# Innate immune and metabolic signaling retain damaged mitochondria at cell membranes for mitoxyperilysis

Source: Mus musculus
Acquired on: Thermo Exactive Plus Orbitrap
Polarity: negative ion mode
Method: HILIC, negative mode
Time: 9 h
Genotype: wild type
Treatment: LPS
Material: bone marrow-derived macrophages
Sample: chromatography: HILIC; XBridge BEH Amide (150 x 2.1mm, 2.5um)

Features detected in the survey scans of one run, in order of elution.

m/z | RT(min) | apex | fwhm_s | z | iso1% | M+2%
324.9215 | 15.25 | 8.2e5 | 7 | - | - | -
230.9799 | 15.25 | 6.5e5 | 22 | - | - | -
178.9252 | 15.25 | 6.1e5 | 11 | - | - | -
290.9339 | 15.25 | 5.9e5 | 18 | - | - | -
242.9183 | 15.25 | 5.5e5 | 7 | - | - | -
104.9538 | 15.25 | 5.3e5 | 11 | - | - | -
146.9832 | 15.25 | 5.0e5 | 13 | - | - | -
231.9784 | 15.25 | 4.0e5 | 31 | - | - | -
374.0445 | 15.25 | 4.0e5 | 7 | - | - | -
292.9309 | 15.25 | 2.3e5 | 7 | - | - | -
189.9711 | 15.25 | 2.1e5 | 9 | - | - | -
148.0438 | 15.28 | 9.0e5 | 16 | - | - | -
206.0024 | 15.28 | 8.6e5 | 13 | - | - | -
214.0155 | 15.28 | 5.5e5 | 29 | - | - | -
184.9599 | 15.28 | 3.9e5 | 9 | - | - | -
312.0497 | 15.28 | 2.9e5 | 11 | - | - | -
148.9801 | 15.28 | 2.1e5 | 15 | - | - | -
217.0298 | 15.32 | 9.5e5 | 18 | - | - | -
231.1350 | 15.32 | 6.0e5 | 13 | - | - | -
842.9827 | 15.32 | 4.4e5 | 11 | - | - | -
760.9798 | 15.32 | 4.1e5 | 9 | - | - | -
394.0532 | 15.32 | 3.8e5 | 14 | - | - | -
85.0293 | 15.32 | 3.8e5 | 7 | - | - | -
313.1382 | 15.32 | 3.7e5 | 9 | - | - | -
448.9867 | 15.32 | 3.0e5 | 9 | - | - | -
758.9852 | 15.32 | 2.5e5 | 14 | - | - | -
82.0029 | 15.32 | 2.4e5 | 7 | - | - | -
596.9728 | 15.32 | 2.0e5 | 14 | - | - | -
185.1119 | 15.32 | 1.6e5 | 18 | - | - | -
179.0562 | 15.36 | 1.1e6 | 16 | - | - | -
125.8992 | 15.36 | 1.0e6 | 18 | - | - | -
372.9371 | 15.36 | 1.0e6 | 18 | - | - | -
234.9758 | 15.36 | 8.3e5 | 18 | - | - | -
136.8633 | 15.36 | 7.6e5 | 14 | - | - | -
71.0134 | 15.36 | 6.7e5 | 16 | - | - | -
814.0011 | 15.36 | 5.3e5 | 11 | 1 | 76 | -
127.8974 | 15.36 | 5.1e5 | 22 | - | - | -
476.0558 | 15.36 | 4.9e5 | 9 | - | - | -
456.9368 | 15.36 | 4.7e5 | 18 | - | - | -
843.9805 | 15.36 | 4.5e5 | 11 | - | - | -
335.0338 | 15.36 | 4.0e5 | 16 | - | - | -
113.0245 | 15.36 | 3.8e5 | 16 | - | - | -
153.0170 | 15.36 | 3.7e5 | 11 | - | - | -
801.9795 | 15.36 | 3.7e5 | 11 | 1 | 63 | -
417.0364 | 15.36 | 3.6e5 | 16 | - | - | -
221.8005 | 15.36 | 2.9e5 | 9 | - | - | -
558.0600 | 15.36 | 2.8e5 | 9 | - | - | -
316.9788 | 15.36 | 2.3e5 | 9 | - | - | -
140.9719 | 15.36 | 2.1e5 | 9 | - | - | -
313.9817 | 15.36 | 2.1e5 | 14 | - | - | -
225.7959 | 15.36 | 1.7e5 | 14 | - | - | -
844.4828 | 15.36 | 1.7e5 | 14 | - | - | -
212.0905 | 15.36 | 1.6e5 | 29 | - | - | -
312.9833 | 15.36 | 1.5e5 | 14 | - | - | -
642.9925 | 15.40 | 8.4e5 | 20 | - | - | -
867.0269 | 15.40 | 7.7e5 | 20 | 2 | 55 | -
883.9838 | 15.40 | 4.7e5 | 11 | 1 | 61 | -
482.9800 | 15.40 | 4.4e5 | 14 | - | - | -
897.0061 | 15.40 | 4.4e5 | 11 | 2 | 71 | -
476.9897 | 15.40 | 4.2e5 | 16 | - | - | -
896.0058 | 15.40 | 4.1e5 | 14 | - | - | -
398.9817 | 15.40 | 3.6e5 | 9 | - | - | -
249.9781 | 15.40 | 3.3e5 | 16 | - | - | -
130.0874 | 15.40 | 3.2e5 | 11 | - | - | -
236.9712 | 15.40 | 3.1e5 | 14 | - | - | -
292.1300 | 15.40 | 3.0e5 | 9 | - | - | -
132.0125 | 15.40 | 2.8e5 | 22 | - | - | -
255.2328 | 15.40 | 2.5e5 | 9 | - | - | -
581.0432 | 15.40 | 2.5e5 | 14 | - | - | -
129.0194 | 15.40 | 2.1e5 | 34 | - | - | -
678.9786 | 15.40 | 1.8e5 | 14 | - | - | -
570.0158 | 15.40 | 1.8e5 | 9 | - | - | -
565.0488 | 15.40 | 1.6e5 | 11 | - | - | -
460.0242 | 15.40 | 1.5e5 | 16 | - | - | -
307.9978 | 15.40 | 8.3e4 | 18 | - | - | -
171.1030 | 15.40 | 7.5e4 | 14 | - | - | -
85.5946 | 15.40 | 6.9e4 | 14 | - | - | -
826.0243 | 15.43 | 7.1e5 | 14 | 1 | 55 | -
783.0296 | 15.43 | 5.2e5 | 52 | - | - | -
718.0490 | 15.43 | 4.1e5 | 32 | - | - | -
141.0336 | 15.43 | 3.9e5 | 22 | - | - | -
826.5255 | 15.43 | 3.4e5 | 9 | 2 | 114 | -
724.9962 | 15.43 | 3.1e5 | 27 | - | - | -
499.0395 | 15.43 | 3.1e5 | 16 | - | - | -
82.0031 | 15.43 | 2.4e5 | 9 | - | - | -
785.5244 | 15.43 | 2.2e5 | 14 | - | - | -
114.9363 | 15.43 | 2.1e5 | 23 | - | - | -
124.0016 | 15.43 | 2.0e5 | 14 | - | - | -
97.0268 | 15.43 | 2.0e5 | 16 | - | - | -
72.3213 | 15.43 | 8.0e4 | 14 | - | - | -
269.1116 | 15.47 | 9.4e5 | 11 | - | - | -
477.9872 | 15.47 | 5.1e5 | 22 | - | - | -
814.5044 | 15.47 | 2.7e5 | 14 | 2 | 150 | -
147.9465 | 15.47 | 2.3e5 | 29 | - | - | -
800.0525 | 15.47 | 2.0e5 | 11 | - | - | -
401.0417 | 15.47 | 2.0e5 | 34 | - | - | -
249.0913 | 15.47 | 7.6e4 | 9 | - | - | -
381.1256 | 15.51 | 7.5e5 | 11 | - | - | -
463.1282 | 15.51 | 6.3e5 | 9 | - | - | -
140.9991 | 15.51 | 4.0e5 | 16 | - | - | -
